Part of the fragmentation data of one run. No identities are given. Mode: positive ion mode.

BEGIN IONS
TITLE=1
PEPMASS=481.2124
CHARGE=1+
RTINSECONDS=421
345.2381 100
346.2411 12
341.3030 10
57.0703 2
176.1169 1
289.8063 1
208.9137 1
341.2684 1
109.1009 1
END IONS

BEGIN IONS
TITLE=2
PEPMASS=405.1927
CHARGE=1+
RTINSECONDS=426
405.1936 100
349.1910 36
355.2154 15
203.1177 11
389.2226 6
332.1646 5
390.2247 4
321.2404 3
121.1010 3
END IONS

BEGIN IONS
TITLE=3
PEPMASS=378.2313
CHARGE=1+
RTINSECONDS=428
355.2161 100
337.2049 42
373.2258 12
356.2200 10
343.2227 8
80.9480 5
378.2307 3
338.2081 3
END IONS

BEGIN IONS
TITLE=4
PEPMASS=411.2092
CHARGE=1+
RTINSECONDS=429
70.0655 100
343.2223 99
393.3482 39
344.2259 11
280.2635 5
394.3516 3
114.0917 3
148.0605 3
130.0499 3
308.2589 3
END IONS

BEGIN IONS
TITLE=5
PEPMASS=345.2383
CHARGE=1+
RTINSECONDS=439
345.2385 100
90.9767 11
129.9878 2
81.0699 2
75.0266 2
93.0690 2
62.9821 2
101.0650 2
END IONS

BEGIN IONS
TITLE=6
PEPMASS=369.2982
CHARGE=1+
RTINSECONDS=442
369.2986 100
264.2701 20
90.9767 10
324.3257 5
366.4341 4
303.1922 4
336.9919 4
214.1239 4
225.0616 4
82.0254 4
END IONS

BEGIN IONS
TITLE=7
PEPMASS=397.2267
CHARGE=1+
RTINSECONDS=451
397.2267 100
84.9599 82
337.2057 62
285.1015 51
257.1060 26
367.2188 23
303.1094 12
379.2147 10
259.1219 9
90.9766 8
END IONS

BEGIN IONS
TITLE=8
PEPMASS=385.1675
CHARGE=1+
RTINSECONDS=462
189.0058 100
174.9903 45
211.0266 43
140.9846 42
169.0162 30
209.0113 29
155.0005 29
186.9906 28
167.0004 27
183.0313 24
END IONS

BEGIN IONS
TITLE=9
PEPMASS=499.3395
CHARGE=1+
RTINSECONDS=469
499.3342 100
90.9767 12
349.2120 7
158.9643 3
226.9524 2
END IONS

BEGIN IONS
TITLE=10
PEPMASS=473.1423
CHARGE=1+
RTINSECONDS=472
90.9767 100
325.2114 38
433.1632 1
326.2182 1
192.7684 1
325.0771 1
73.9270 1
END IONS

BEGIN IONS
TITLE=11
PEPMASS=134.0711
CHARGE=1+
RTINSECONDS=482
90.0008 100
99.0061 69
134.0712 36
91.0006 33
100.0059 26
89.0021 24
119.9571 23
98.0075 11
121.9568 8
117.9598 8
END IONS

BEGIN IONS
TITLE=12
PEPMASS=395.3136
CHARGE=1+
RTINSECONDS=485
395.3140 100
86.0967 10
132.1020 5
322.8383 2
END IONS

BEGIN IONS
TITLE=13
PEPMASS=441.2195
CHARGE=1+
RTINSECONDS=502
373.2333 100
119.0081 79
90.9767 20
374.2338 6
158.9652 5
361.3274 4
95.0852 4
228.2405 4
62.9822 4
161.1331 3
END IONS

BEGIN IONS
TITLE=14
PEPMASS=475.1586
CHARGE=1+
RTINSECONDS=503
90.9766 100
251.0461 19
327.2278 10
363.1717 9
307.1088 8
131.9453 5
384.8289 5
325.3115 4
452.2420 4
98.0651 4
END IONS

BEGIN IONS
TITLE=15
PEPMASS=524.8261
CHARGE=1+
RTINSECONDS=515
184.8891 100
252.8761 63
320.8634 40
382.1399 5
404.3693 5
252.8967 5
108.0250 4
89.0602 4
END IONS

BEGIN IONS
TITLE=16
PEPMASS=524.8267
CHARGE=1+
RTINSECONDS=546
184.8891 100
252.8767 69
320.8640 32
358.4044 6
208.7762 6
70.0049 5
165.0990 5
153.0666 5
97.1160 5
71.8765 5
END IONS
